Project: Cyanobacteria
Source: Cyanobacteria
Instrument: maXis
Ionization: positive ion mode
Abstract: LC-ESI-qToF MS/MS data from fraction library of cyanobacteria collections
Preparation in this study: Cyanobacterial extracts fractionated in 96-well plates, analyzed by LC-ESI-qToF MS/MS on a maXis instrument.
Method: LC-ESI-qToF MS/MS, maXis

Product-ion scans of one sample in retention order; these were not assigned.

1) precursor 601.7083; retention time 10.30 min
117.0871 520
158.9662 999
226.9483 713
253.8803 489
263.1220 918
264.2660 571
489.1574 703
584.4778 622
598.9031 887
599.8750 795

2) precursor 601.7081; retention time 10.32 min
158.9676 537
214.1536 508
226.9483 999
346.2429 365
420.7909 354
430.9095 365
582.5593 377
584.4676 736
585.4666 525
599.8939 468

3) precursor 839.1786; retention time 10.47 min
158.9615 293
226.9493 999
362.9264 227
430.9139 505
498.8967 150
566.8887 638
702.8707 439
777.5497 150
836.5805 128
837.5613 117

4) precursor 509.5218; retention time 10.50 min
184.8878 772
226.9518 806
256.2995 602
257.3008 545
271.3202 613
306.8917 999
312.3341 636
363.8037 568
464.5191 636
471.8004 557

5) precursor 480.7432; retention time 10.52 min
214.2519 296
228.2321 380
228.2711 329
242.2884 246
256.2638 999
256.2964 302
371.1744 424
436.4744 296
476.7614 302
477.9526 240

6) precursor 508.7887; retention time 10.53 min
158.9663 854
177.1087 594
238.8902 594
255.2493 608
306.8983 637
336.1395 623
339.8123 637
371.1677 999
439.1505 623
504.8441 623

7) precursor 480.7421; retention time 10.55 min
228.2297 440
256.2640 999
256.2953 609
293.1665 432
346.1331 432
347.1853 618
413.2628 516
417.2854 542
477.7929 465
478.5344 652

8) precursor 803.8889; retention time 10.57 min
226.9498 624
430.9159 677
466.5327 723
467.5339 325
497.3071 999
497.3625 244
498.9027 598
547.3262 633
634.8730 331
801.5834 770

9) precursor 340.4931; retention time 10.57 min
111.1134 708
149.1287 727
184.8857 854
207.1990 854
214.0779 945
242.1716 836
247.2610 908
259.9801 999
268.3042 818
338.3408 999

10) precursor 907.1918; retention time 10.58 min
158.9611 120
184.8830 89
226.9494 999
228.9585 89
362.9253 170
498.8963 283
566.8749 117
634.8806 103
702.8698 211
770.8488 182

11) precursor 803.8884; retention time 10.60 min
221.2291 181
226.9495 775
362.9234 220
430.9188 263
466.5349 999
497.3093 654
547.3270 477
548.3317 228
801.3392 203
801.5797 526

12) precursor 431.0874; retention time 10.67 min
83.9425 102
90.9753 65
158.9635 178
184.8861 81
226.9503 999
228.9556 138
252.8710 104
362.9225 63
428.2900 67
428.7374 88

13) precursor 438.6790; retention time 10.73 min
188.9034 392
226.9568 464
235.0008 447
284.1368 423
302.9050 496
371.1637 999
371.4004 384
397.2444 440
436.2261 416
436.3424 447

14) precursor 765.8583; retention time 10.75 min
226.9489 999
227.9551 226
269.8237 214
362.9225 296
430.9061 584
480.5151 263
498.8970 271
503.8956 218
566.8887 415
699.4709 321

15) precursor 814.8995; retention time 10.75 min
226.9477 999
286.9870 471
433.8045 462
481.5429 452
745.4796 594
746.6282 462
751.5342 575
810.5790 452
811.5703 641
812.0554 791

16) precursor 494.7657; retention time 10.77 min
158.9599 180
226.9498 999
242.2810 102
270.3138 170
294.9325 143
362.9237 202
365.6841 82
397.1476 100
430.9096 86
492.5471 240

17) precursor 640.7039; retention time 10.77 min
158.9580 718
216.9278 760
234.9022 802
312.0487 886
362.9207 690
398.8188 690
507.1377 774
570.8732 760
592.7492 718
638.4673 999

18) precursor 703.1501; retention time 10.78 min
107.9701 120
158.9604 225
226.9513 999
362.9273 249
430.9085 519
431.9174 203
498.8989 251
566.8929 265
669.4513 130
701.4026 130

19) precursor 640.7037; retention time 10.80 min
214.1617 706
226.9521 940
300.9613 599
301.2099 599
371.1505 999
371.2003 764
400.2397 553
512.3249 623
551.0482 623
638.4770 859

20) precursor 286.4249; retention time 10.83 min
97.0996 95
104.0755 103
196.0861 118
200.9842 107
220.9411 128
243.8860 105
243.9700 118
244.8877 95
255.1220 128
284.2924 999

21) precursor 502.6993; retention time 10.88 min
226.9937 999
227.9937 359
320.9269 304
321.9289 258
362.9894 234
381.2732 207
388.9249 636
389.9247 215
456.9240 320
465.3220 222

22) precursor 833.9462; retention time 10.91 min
158.9933 143
226.9915 999
242.9762 114
340.3627 112
362.9966 175
430.9909 206
498.9967 197
499.9940 116
566.9901 150
634.9824 123

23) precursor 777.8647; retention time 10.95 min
97.0634 289
227.0343 999
243.0208 340
363.0634 506
371.2985 319
431.0736 285
497.4947 489
521.5040 370
775.8237 289
775.8787 298

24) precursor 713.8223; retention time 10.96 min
159.0234 999
168.1611 361
227.0360 436
228.0410 368
363.0559 353
547.3176 383
602.4118 361
646.6824 616
647.0813 361
710.8083 398

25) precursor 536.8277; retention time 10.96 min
184.9544 784
243.7351 784
337.0469 764
363.9248 803
424.2057 842
453.9543 862
469.9937 999
521.4402 862
521.6902 862
534.0453 901

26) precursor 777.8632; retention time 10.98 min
227.0416 532
497.4958 999
498.5121 467
499.5071 450
521.5076 526
522.5130 508
523.5043 409
711.3616 438
775.1739 339
775.8519 567

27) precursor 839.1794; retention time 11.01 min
159.0227 131
227.0346 999
295.0441 140
363.0577 191
499.0908 115
567.1042 250
635.1194 147
637.1168 93
703.1308 296
835.9209 122

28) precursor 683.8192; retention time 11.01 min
130.0347 619
227.0335 999
271.2320 619
363.0656 760
379.3481 676
621.6090 605
639.6914 690
641.6893 619
679.4272 900
681.6338 605

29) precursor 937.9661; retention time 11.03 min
227.0350 999
431.0701 278
499.0836 333
659.6122 271
660.6051 309
661.6080 219
681.6042 278
775.8262 316
803.8684 309
804.8782 229

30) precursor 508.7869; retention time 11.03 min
159.0209 564
191.0396 443
219.0107 460
227.0384 651
250.1969 486
276.2566 486
371.2961 504
439.3124 999
505.4539 469
506.7504 981
